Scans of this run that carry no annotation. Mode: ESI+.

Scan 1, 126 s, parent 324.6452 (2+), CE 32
mzs = np.array([97.0283,84.0807,84.0447,129.1028,106.0504,60.0447,113.0347,110.0715,154.0510,309.1566,88.0394,258.1541,112.0506,309.4848,157.0635,87.0548,136.0396,288.7993,303.4807,74.0598,298.1162,114.0569,306.6336,348.1844,275.1190,236.0611,190.0585,218.0598,597.3304,205.3952,191.0838,103.3415])
intensities = np.array([100,50,41,37,32,30,28,27,22,20,15,13,11,11,10,10,9,9,9,9,8,8,8,8,7,7,7,7,7,6,6,6])

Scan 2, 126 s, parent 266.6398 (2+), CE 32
mzs = np.array([183.1130,84.0445,286.1504,367.2090,102.0551,72.0808,304.1613,70.0653,112.0871,130.0501,184.1119,157.1086,287.1429,115.0872,239.1503,248.6309,368.2110,274.1880,148.0610,175.1199,211.1075,138.0927,403.2326,234.6317,193.1140,56.0500,339.2139,185.1046,201.1241,385.2191,155.1176,140.0822,286.2213,183.0752,305.1635,85.0481])
intensities = np.array([100,68,48,47,40,33,32,24,20,18,15,14,12,10,9,8,8,7,7,7,6,6,6,6,6,6,6,5,5,5,5,4,4,4,3,3])

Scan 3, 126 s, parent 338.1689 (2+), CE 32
mzs = np.array([84.0445,258.1451,110.0712,129.1021,84.0809,72.0808,147.1127,355.1627,130.0868,431.2669,102.0547,114.0552,101.0705,322.8277,257.1608,240.1387,227.0659,136.0392,275.1696,159.0767,181.0606,70.0285,270.1420,96.0450,404.7031,284.6692,323.1657,284.0879,320.6523,197.1012,221.1038,317.1547,70.0654,383.1527,209.0557,340.1840])
intensities = np.array([100,85,83,80,66,59,56,48,35,33,27,27,20,19,18,17,16,16,16,16,15,15,15,14,14,13,13,12,12,12,11,11,11,11,10,10])

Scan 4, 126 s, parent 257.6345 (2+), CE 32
mzs = np.array([158.1178,183.1129,212.1282,84.0445,286.1516,86.0966,367.2083,72.0810,102.0550,210.1123,230.1382,70.0653,101.0234,304.1611,117.0552,112.0869,104.1068,130.0505,112.1127,157.1085,99.0441,156.0657,115.0874,184.1126,211.1075,339.2137,202.0715,144.0665,56.0497,240.1283,138.0920,193.1138,185.1046,385.2189,287.1418,110.0719])
intensities = np.array([100,87,72,58,43,43,40,37,31,26,25,24,23,23,20,20,19,15,15,15,14,10,10,10,9,8,7,7,7,7,7,7,6,6,6,5])

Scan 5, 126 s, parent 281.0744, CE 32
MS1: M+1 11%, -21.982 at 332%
mzs = np.array([266.9988,265.0199,73.0468,91.0565,248.9860,152.0308,174.9683,225.0445,208.8802,230.8648,235.1379,202.8734,266.9338,142.0224,254.8867])
intensities = np.array([100,76,40,17,15,12,11,9,9,7,6,6,6,5,5])

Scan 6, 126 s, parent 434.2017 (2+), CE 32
mzs = np.array([434.2019,110.0714,129.1023,84.0810,425.1938,360.6718,84.0444,240.1330,425.6887,239.1146,374.6697,257.1248,221.1051,120.0655,383.6779,355.1650,74.0604,249.0958,156.0777,168.2886,222.1246])
intensities = np.array([100,63,54,23,16,16,14,11,11,10,10,9,8,8,8,8,7,6,6,5,5])

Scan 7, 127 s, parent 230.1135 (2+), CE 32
mzs = np.array([196.0609,74.0601,84.0444,110.0723,86.0965,252.1527,195.0760,56.0497,171.0777,213.0873,244.1127,116.0705,243.1071,166.0621,185.9069,140.1059,357.1971,251.1457,167.0617,156.5847,58.0648,111.0723,226.0974,215.9103,212.1266,235.1223,202.1399,128.1057,75.0625,225.0952,70.0647,85.0471,234.1201,187.1399,85.0273,339.1779])
intensities = np.array([100,90,82,74,59,56,45,43,39,38,36,35,32,29,29,27,27,25,21,21,20,20,18,18,18,18,17,17,15,15,15,14,14,13,13,12])

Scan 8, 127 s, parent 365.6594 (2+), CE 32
mzs = np.array([70.0652,116.0706,87.0555,88.0391,138.0549,85.0285,501.2513,185.0827,348.6342,386.2084,168.0649,98.0241,70.0287,129.1385,84.0809,616.2632,255.1084,272.1386,196.0601,112.0870,110.0712,84.0446,184.0719,318.6236,348.1427,112.1127,185.0498,319.1159,356.6529,581.2068,626.2532,327.6308,539.2043,102.0548,204.0876,349.1342])
intensities = np.array([100,81,49,36,30,22,20,15,13,13,12,11,11,11,10,10,9,9,8,8,7,7,7,7,7,7,6,6,6,6,5,5,5,5,5,5])

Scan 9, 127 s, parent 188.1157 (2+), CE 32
mzs = np.array([124.0394,142.0498,173.9946,130.0865,147.1133,84.0809,179.0233,142.1212,84.9591,130.0500,114.0552,86.0969,170.9126,110.0234,141.1027,145.9973,161.0136,170.9895,142.0858,166.0869,81.9448,170.0121,128.0692,88.0397,142.1589,155.9838,113.9760,66.9805,55.7809,56.9652,59.6395])
intensities = np.array([100,79,75,70,50,39,38,37,34,34,32,30,30,29,24,23,21,21,19,18,17,17,17,17,16,16,16,16,15,14,13])

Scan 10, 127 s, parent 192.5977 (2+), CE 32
mzs = np.array([177.9565,145.9667,136.0617,84.0445,165.0078,159.9461,127.9563,138.0791,146.9967,84.9598,163.9774,174.9921,128.1071,170.0663,100.9912,128.9861,203.0351,164.9820,72.0809,146.0258,129.0189,144.9586,178.9589,56.0496,149.9614,146.9677,83.9298,110.0709,102.9482,176.0829,118.9429,139.0027,170.5449,105.9351,221.1043,141.9357])
intensities = np.array([100,82,66,65,52,41,41,40,39,38,38,35,34,33,32,30,25,25,21,19,18,16,16,16,14,14,14,14,14,13,13,13,12,11,11,11])

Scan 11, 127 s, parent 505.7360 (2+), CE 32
mzs = np.array([483.7417,484.2440,110.0715,159.0766,568.3369,431.2686,129.1025,475.2292,270.1075,474.7343,404.7104,249.0983,462.2264,697.3682,84.0809,84.0444,505.7348,439.2162,99.0554,448.2215,404.2150,405.2010,426.2246,195.0890,267.1114,114.0544,221.1024,284.6726,227.0643,483.8796,112.0873,680.3569,197.1055,218.1538,120.9262])
intensities = np.array([100,38,22,18,9,8,6,6,6,6,5,4,4,4,4,3,3,3,3,3,3,3,3,3,2,2,2,2,2,2,2,2,2,2,2])

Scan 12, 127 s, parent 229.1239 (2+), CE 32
mzs = np.array([110.0715,74.0602,251.1499,243.1093,84.0444,142.0866,166.0614,56.0499,225.0987,356.1963,234.1246,249.1351,210.9907,58.0654,86.0965,338.1830,223.1553,70.0654,184.9112,230.9957,169.1332,187.1454,192.9817,106.0489,60.0445,277.1295,156.0771,220.1190,182.9085,251.2029,57.2856,200.9183,101.0702,178.1366,357.1952,116.0712])
intensities = np.array([100,98,77,64,61,55,50,47,35,34,23,22,21,21,18,16,16,16,15,15,15,13,12,11,11,9,8,8,8,7,7,7,6,6,6,6])

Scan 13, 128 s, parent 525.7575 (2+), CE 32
mzs = np.array([525.7585,110.0716,431.2715,101.0709,84.0445,568.3312,129.1021,227.0651,355.1256,481.2347,84.0807,517.2492,412.7305,244.0925,181.0609,218.1493,490.2389,517.7416,221.1038,516.7513,404.2167,129.0667,342.2249,481.7315,249.0974,403.7215,569.3278,284.6684,372.1536,490.7453,199.0719,197.1034,195.0882,209.0558,503.2191,395.6997])
intensities = np.array([100,20,15,13,11,9,8,6,6,6,6,6,4,3,3,3,3,3,3,3,3,3,3,3,2,2,2,2,2,2,2,2,2,2,2,2])

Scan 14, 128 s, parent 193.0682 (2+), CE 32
mzs = np.array([136.0619,170.0655,56.0498,88.0216,165.0078,284.0807,84.0445,84.9597,174.9919,138.0788,146.9964,170.5675,100.9912,128.9862,164.9813,137.0644,129.0183,203.0344,178.9562,72.0806,236.0780,183.0184,146.9662,110.0710,61.0106,56.9651,115.0205,221.1041,139.0021])
intensities = np.array([100,49,23,16,12,11,11,10,9,8,8,8,7,7,5,5,5,5,4,4,4,3,3,3,3,3,2,2,2])

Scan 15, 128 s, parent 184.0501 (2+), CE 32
mzs = np.array([84.0443,201.9209,167.0600,203.0337,138.0814,136.0756,140.0015,158.0130,138.0567,139.0758,219.9317,239.0373,142.0506,123.0440,75.2185,221.0410,88.8129,92.7544,104.6234,53.4327,58.9813])
intensities = np.array([100,52,36,30,29,21,18,18,13,13,11,10,9,8,8,7,7,7,7,7,7])

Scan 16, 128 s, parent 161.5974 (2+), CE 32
mzs = np.array([84.9598,147.9572,120.0811,103.9393,133.0170,98.9596,115.9674,56.9650,175.1192,118.9541,133.9774,113.0238,116.0704,146.9949,115.0068,102.9701,130.9541,121.9501,175.9538,69.0339,115.0395,97.0288,100.1123,132.9764,70.0655,133.9429,90.9479,143.9628,159.0151,85.0286,145.9420,179.0242,151.0283,87.0327,60.0560,72.9371])
intensities = np.array([100,42,37,22,21,17,17,15,14,13,13,12,11,11,9,9,9,9,8,8,8,7,7,7,6,6,6,6,5,5,5,5,5,5,4,4])

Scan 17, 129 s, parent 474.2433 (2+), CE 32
mzs = np.array([474.2421,129.1023,84.0809,240.1342,204.1344,84.0442,145.0608,187.1091,102.0547,517.2237,110.0712,133.0609,465.7335,117.0667,101.0708,130.1053,616.2928,744.3579,88.0382,187.0739,70.0646,226.1174,466.2283,274.1018,515.0414,294.6500,177.2130,402.1941,149.8831,89.5555])
intensities = np.array([100,81,34,15,13,10,10,9,9,8,8,7,7,6,6,5,5,5,5,4,4,4,4,4,4,3,3,3,3,3])

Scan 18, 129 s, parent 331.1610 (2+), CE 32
mzs = np.array([129.1023,72.0808,70.0288,226.1188,373.1724,240.1337,262.1396,145.0608,84.0808,239.1503,173.0555,372.1880,390.1966,101.0711,134.0448,546.2880,157.0973,127.0500,331.1591,84.0445,222.1241,74.0237,489.2681,88.0393,244.1287,245.1381,130.1055,272.1231,374.1723,391.2048,83.0602,355.1617,228.1366,227.1141,241.1370,99.0553])
intensities = np.array([100,63,43,39,31,30,23,22,21,21,18,17,16,13,13,11,10,9,9,8,7,7,7,6,6,6,6,5,5,4,4,4,4,4,3,3])

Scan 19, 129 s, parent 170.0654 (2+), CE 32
mzs = np.array([136.0619,56.0498,88.0217,61.0109,137.0642,236.0775,115.0214])
intensities = np.array([100,16,15,6,5,5,2])

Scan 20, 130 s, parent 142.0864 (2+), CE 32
mzs = np.array([142.0865,82.0651,125.0228,86.0601,96.0811,98.9593,96.0446,97.0283,124.0396,131.9830,70.0648,69.0335,184.5341,281.1566,69.0699,82.4084,205.3452,68.3533])
intensities = np.array([100,25,24,24,21,19,18,17,16,14,12,9,9,9,8,8,8,8])

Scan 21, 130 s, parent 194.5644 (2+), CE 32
mzs = np.array([136.0618,171.0648,56.0498,125.0715,137.0654,90.0176,176.9845,286.0790,148.0758,72.9373,55.9347,171.5652,135.0433,89.0597,90.9483,147.9650,171.0977,175.1175,138.0660,102.9484,170.0633,84.9600,88.0225,179.9566,157.9666,130.9802,105.9341,89.9398,84.0438,236.0791,132.9942,149.9622,135.9451,118.9432,50.5976,63.0070])
intensities = np.array([100,59,24,18,18,11,11,10,10,6,6,6,5,5,4,4,4,4,4,4,4,4,4,3,3,3,3,3,3,3,3,3,3,3,3,3])

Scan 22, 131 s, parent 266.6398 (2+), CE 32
mzs = np.array([183.1129,84.0446,286.1495,72.0810,367.2063,102.0554,70.0656,304.1606,285.0193,110.0720,112.0870,130.0506,184.1111,284.0301,135.0163,84.0808,156.0766,237.9063,84.9598,157.1086,238.0396,249.0968,268.9867,138.0913,129.1017,382.5280,248.9792,79.1019,61.8682])
intensities = np.array([100,62,48,45,38,31,29,28,25,24,23,15,15,14,13,13,12,12,12,11,11,10,10,9,9,9,8,8,8])

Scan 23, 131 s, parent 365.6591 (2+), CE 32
mzs = np.array([70.0653,116.0706,87.0553,88.0395,501.2395,138.0549,386.2120,184.0711,70.0287,616.2509,196.0619,168.0648,255.1079,319.1136,348.1414,98.0235,581.2031,348.6351,598.2316,112.0869,85.0282,185.0535,626.2474,272.1377,84.0807,110.0712,84.0439,615.2463,185.0863,129.1394,230.0768,71.0686,365.6594,557.1812,202.0810,484.1843])
intensities = np.array([100,68,46,34,22,17,14,11,11,10,9,9,8,8,8,8,7,7,7,7,7,6,6,6,5,5,5,5,5,5,5,4,4,4,4,4])

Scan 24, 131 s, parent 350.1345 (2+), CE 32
mzs = np.array([350.1361,292.6210,283.6167,284.1097,226.1028,341.6222,226.5976,84.0808,293.1197,247.1092,235.1095,84.0448,341.1333,275.1064,284.6103,129.1028,239.1100,234.6166,247.6060,110.0715,274.6148,332.6219,191.5738,342.1266,261.1081,170.5687,335.4805,345.1689,284.6736,235.6066,238.5974,313.6263,228.0834,332.1266,217.5914,275.6014])
intensities = np.array([100,62,45,40,38,19,17,16,13,12,11,9,9,8,8,7,7,7,7,6,6,6,6,5,5,5,5,4,4,4,4,3,3,3,3,3])

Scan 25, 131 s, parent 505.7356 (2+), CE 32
mzs = np.array([483.7413,484.2437,110.0716,159.0761,568.3362,431.2751,270.1077,474.7375,129.1012,475.2293,404.7063,284.6693,84.0811,697.3664,413.2228,221.1031,84.0443,426.2308,242.1109,439.2152,114.0552,505.7308,70.0652,417.7156,249.0980,197.1021,448.2295,404.2143,342.2208,484.0927,218.1513,569.3384,369.1892,155.0825,141.0662,227.0679])
intensities = np.array([100,39,22,16,7,7,7,6,6,6,5,5,4,4,4,4,4,4,3,3,3,3,3,3,3,3,3,3,3,2,2,2,2,2,2,2])

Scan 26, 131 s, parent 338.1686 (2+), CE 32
mzs = np.array([110.0715,84.0444,322.8285,129.1022,114.0551,159.0761,431.2709,84.0808,284.6720,270.1434,404.7063,340.1825,136.0389,317.1546,323.1652,270.4739,221.1031,258.1441,142.0494,72.0807,197.1039,96.0439,369.1876,102.0545,88.0389,316.8243,311.1484,349.1907,355.1581,249.0969,70.0651,130.0857,176.0813,405.2021,218.0766,101.0711])
intensities = np.array([100,48,33,31,29,29,28,26,24,23,22,21,19,19,19,16,15,15,14,13,13,13,12,12,12,12,11,11,10,10,10,10,10,10,10,9])

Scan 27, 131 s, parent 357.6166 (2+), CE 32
mzs = np.array([300.6079,84.0808,291.6018,349.1158,70.0289,340.1043,129.1030,349.6106,322.0919,72.0808,277.6057,278.6122,292.0950,311.0804,127.0506,282.5979,84.0446,294.0986,277.1140,234.0896,274.0835,340.6046,283.0887,301.1130,110.0722,70.0654,300.1098,134.0448,298.0488,226.1206,335.6229,140.0677,88.0388,297.0686,157.0983,242.6025])
intensities = np.array([100,48,44,38,38,35,29,24,22,21,19,16,16,16,15,15,15,15,15,13,13,13,12,11,11,11,11,11,9,9,9,9,9,8,8,8])

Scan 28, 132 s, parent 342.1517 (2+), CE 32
mzs = np.array([342.1522,129.1025,72.0810,661.3181,240.1372,101.0711,84.0808,262.1408,239.1501,84.0444,272.1234,284.6342,373.1701,70.0289,333.6361,662.3198,546.2871,372.1802,226.1183,285.1309,173.0558,366.1373,134.0462,334.1419,254.1087,228.1384,111.0903,552.3242,84.9002,100.9250])
intensities = np.array([100,44,31,30,20,20,18,17,15,10,10,10,9,9,9,8,7,7,7,7,6,6,5,5,5,5,4,4,4,4])

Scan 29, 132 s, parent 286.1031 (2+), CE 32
mzs = np.array([110.0720,84.0442,221.1027,288.0080,233.0917,259.0866,245.0917,106.0500,269.9753,249.0986,60.0444,268.0917,196.0945,354.1398,154.0502,108.0439,254.0944,336.1377,85.0282,196.2575,163.8953,86.6226,64.1966,106.6091,189.2187])
intensities = np.array([100,76,54,44,39,37,37,36,35,34,29,29,29,28,26,22,22,21,19,18,18,17,16,16,16])

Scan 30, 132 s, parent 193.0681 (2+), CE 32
mzs = np.array([136.0620,170.0655,56.0497,174.9914,128.9864,284.0800,88.0216,84.9599,146.9963,170.5666,100.9912,165.0081,175.0278,164.9815,137.0645,146.9701,129.0167,236.0752,178.9578,136.0379,61.0110,128.9564,210.7466,160.9481,134.0272,147.0202,215.5008])
intensities = np.array([100,55,19,12,12,12,12,12,11,8,7,5,5,5,5,4,4,4,4,3,3,3,3,3,3,2,2])

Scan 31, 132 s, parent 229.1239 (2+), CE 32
mzs = np.array([142.0867,230.9991,110.0716,74.0600,184.9107,210.9915,247.0118,251.1491,70.0653,84.0441,243.1088,56.0496,86.0960,219.0076,356.1951,166.0609,192.9820,116.0698,214.9255,200.9198,202.9230,183.9112,183.1151,182.9092,124.0765,57.2848,234.1235,225.0994,210.9471,170.0811,211.1086,58.0654,134.9023,200.9979,60.0811,162.8991])
intensities = np.array([100,50,44,40,38,37,34,34,33,32,29,24,22,22,21,19,19,19,16,15,15,14,14,14,14,13,12,12,12,11,11,10,10,10,9,9])

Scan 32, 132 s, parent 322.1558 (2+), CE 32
mzs = np.array([226.1186,129.1023,373.1711,72.0809,127.0505,240.1348,84.0808,70.0288,372.1894,239.1502,227.1221,110.0717,84.0446,134.0452,254.1145,99.0552,145.0619,262.1388,222.1244,215.9973,390.2006,529.2603,101.0712,88.0393,173.0563,155.0457,355.1649,157.0986,208.1095,139.0863,284.6726,340.1833,454.2267,245.1144,173.9857,244.1297])
intensities = np.array([100,76,38,34,28,25,20,18,14,13,10,10,10,9,9,9,8,8,7,7,7,6,6,6,5,5,5,4,4,4,4,3,3,3,3,3])

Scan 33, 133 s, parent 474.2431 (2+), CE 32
mzs = np.array([474.2457,129.1023,84.0805,110.0719,204.1358,84.0445,102.0548,240.1338,517.2253,187.1090,145.0616,465.7273,616.3005,117.0660,101.0697,70.9052,82.8764,97.1559])
intensities = np.array([100,86,38,23,16,13,11,10,9,9,8,8,7,7,7,6,6,6])

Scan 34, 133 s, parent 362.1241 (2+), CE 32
mzs = np.array([70.0288,344.1195,330.1184,84.0811,317.1277,353.1230,226.1176,353.6200,72.0808,110.0720,308.1232,428.1517,129.1025,330.6153,127.0498,344.6163,321.1105,304.6065,319.0734,296.0889,345.1073,335.1122,84.0452,281.6133,308.6317,61.9266])
intensities = np.array([100,62,52,44,34,32,27,25,24,24,19,17,16,15,15,15,15,14,14,14,14,14,13,12,12,10])

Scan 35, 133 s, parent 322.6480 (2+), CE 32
mzs = np.array([226.1187,129.1023,72.0808,373.1725,127.0503,240.1339,84.0808,70.0288,239.1490,372.1878,227.1216,84.0445,110.0714,390.2024,99.0556,134.0444,262.1389,145.0602,222.1235,254.1135,173.0565,88.0397,101.0705,374.1776,155.0452,215.9956,130.1051,139.0872,83.0605,322.6483,529.2629,74.0236,265.1349,272.1248,241.1373,157.0976])
intensities = np.array([100,82,39,38,32,29,24,23,15,14,11,10,10,10,10,10,9,9,8,8,7,7,7,6,6,6,5,4,4,4,4,4,4,4,4,4])

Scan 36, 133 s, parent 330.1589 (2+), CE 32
mzs = np.array([129.1024,72.0808,70.0288,226.1185,373.1728,240.1341,84.0809,308.1627,262.1395,239.1505,145.0609,372.1872,390.1990,173.0555,546.2902,101.0705,127.0502,134.0444,84.0446,74.0241,222.1233,489.2668,308.6678,230.6354,88.0395,157.0977,244.1301,257.1609,272.1228,355.1613,175.1198,128.0341,228.1362,83.0602,254.1135,99.0555])
intensities = np.array([100,60,37,34,30,25,25,24,23,22,21,20,18,16,12,11,11,10,10,8,8,8,8,6,6,6,6,5,5,5,4,4,4,4,4,4])

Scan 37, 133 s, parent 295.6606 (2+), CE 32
mzs = np.array([277.1472,259.1369,231.1418,213.1313,278.1577,199.1159,250.1069,159.1240,86.0975,211.1188,84.0461,260.1431,249.1570,72.0820,129.1057,187.1175,165.0571,230.1413,74.0613,278.1014,87.1008,232.0993,141.1131,153.1120,183.1182,241.1239,232.1441,240.1405,110.0731,136.0784,175.1158,329.1575,212.1286,152.1104,107.0514,258.1350])
intensities = np.array([100,67,51,19,13,11,11,9,9,8,8,7,7,7,7,7,6,6,5,5,5,4,4,4,4,4,4,4,4,3,3,3,3,3,3,3])

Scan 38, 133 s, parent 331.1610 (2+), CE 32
mzs = np.array([129.1023,72.0809,70.0288,226.1186,240.1334,373.1735,262.1393,145.0608,372.1847,239.1501,173.0565,84.0805,390.2000,134.0448,101.0708,127.0499,546.2910,157.0979,84.0444,74.0237,272.1257,331.1625,222.1237,489.2615,228.1340,245.1293,244.1299,254.1134,88.0394,374.1775,100.0393,257.1574,355.1701,130.1058,391.1988,128.0350])
intensities = np.array([100,65,43,43,31,29,23,22,21,20,20,19,18,12,11,11,9,8,8,8,8,7,7,6,6,6,5,5,5,5,5,4,4,4,4,4])

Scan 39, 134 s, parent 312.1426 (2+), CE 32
mzs = np.array([129.1022,84.0809,289.1412,164.0813,134.0448,290.1499,221.1019,312.1443,70.0651,299.0634,219.0871,289.6421,191.0936,88.0396,203.0923,147.0548,232.6353,145.5848,191.0447,193.1084,153.0658,281.6363,144.5760,318.1566,135.0553,290.6468,294.1020,255.6124,226.1571,223.6249,127.0853,110.0720,116.0337,163.2235,102.1699,268.8508])
intensities = np.array([100,83,77,65,61,56,43,43,42,31,28,27,23,21,21,19,19,19,18,18,16,15,15,15,14,13,13,13,13,12,11,11,11,11,10,10])

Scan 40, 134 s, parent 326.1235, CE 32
mzs = np.array([326.1217,278.1028,165.0545,123.0439,250.1082,296.1105,308.1130,280.1190,136.0761,147.0445,107.0496,262.1081,260.0934,148.0764,127.0392,119.0497,182.0831,194.0802,110.0729,114.0552,248.0912,84.0444,96.0457,214.0888,154.0528,190.0873,298.1268,99.0449,315.8846,85.0279])
intensities = np.array([100,73,44,37,37,37,34,32,29,19,18,16,15,15,13,12,12,9,9,9,9,8,8,8,7,7,7,7,6,6])

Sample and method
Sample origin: Homo sapiens
Instrument: Thermo Q Exactive HF-X Orbitrap
Study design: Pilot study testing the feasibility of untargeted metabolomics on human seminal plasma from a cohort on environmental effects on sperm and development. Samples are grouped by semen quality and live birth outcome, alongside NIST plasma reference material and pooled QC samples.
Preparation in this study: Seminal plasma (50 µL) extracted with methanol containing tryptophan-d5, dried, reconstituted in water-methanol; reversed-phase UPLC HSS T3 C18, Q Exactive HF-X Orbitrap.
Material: seminal plasma
Birth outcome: Live birth
Clinical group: normal semen quality
Project: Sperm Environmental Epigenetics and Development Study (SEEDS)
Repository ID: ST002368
